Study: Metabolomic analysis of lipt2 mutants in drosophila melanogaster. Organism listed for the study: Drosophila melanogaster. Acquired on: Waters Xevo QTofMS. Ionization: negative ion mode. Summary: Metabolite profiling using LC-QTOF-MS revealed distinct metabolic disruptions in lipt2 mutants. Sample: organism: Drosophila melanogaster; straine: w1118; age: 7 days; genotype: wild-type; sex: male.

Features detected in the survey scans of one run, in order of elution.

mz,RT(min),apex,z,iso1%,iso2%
281.252,16.95,5.4e1,-,-,-
89.025,16.97,2.8e2,-,-,-
70.949,16.97,9.0e1,-,-,-
687.484,17.00,3.9e1,-,-,-
112.987,17.01,2.6e2,-,-,-
116.973,17.01,1.2e2,-,-,-
102.958,17.01,8.8e1,-,-,-
141.016,17.02,4.7e3,-,-,-
127.001,17.02,1.4e3,-,-,-
305.024,17.02,7.7e2,1,8,-
223.020,17.02,6.1e2,-,-,-
387.028,17.02,4.2e2,-,-,-
59.016,17.02,3.6e2,1,4,-
291.009,17.02,3.1e2,-,-,-
142.023,17.02,2.2e2,-,-,-
373.012,17.02,2.1e2,-,-,-
469.029,17.02,2.1e2,-,-,-
209.005,17.02,2.0e2,-,-,-
455.014,17.02,1.2e2,-,-,-
181.072,17.02,9.7e1,-,-,-
374.971,17.02,5.6e1,-,-,-
171.028,17.02,3.5e1,-,-,-
320.999,17.03,4.4e2,-,-,-
485.004,17.03,2.3e2,-,-,-
500.981,17.03,2.0e2,-,-,-
306.983,17.03,1.9e2,-,-,-
582.981,17.03,1.7e2,-,-,-
598.957,17.03,1.4e2,-,-,-
680.962,17.03,1.1e2,-,-,-
568.975,17.03,1.1e2,-,-,-
650.976,17.03,8.5e1,-,-,-
472.955,17.03,4.7e1,-,-,-
156.991,17.04,7.3e2,1,6,10
696.936,17.04,5.5e1,-,-,-
352.948,17.05,4.2e1,-,-,-
142.975,17.07,1.7e2,-,-,-
299.006,17.08,6.9e1,-,-,-
284.990,17.09,5.7e1,-,-,-
173.103,17.09,3.2e1,-,-,-
201.025,17.10,1.0e2,1,21,-
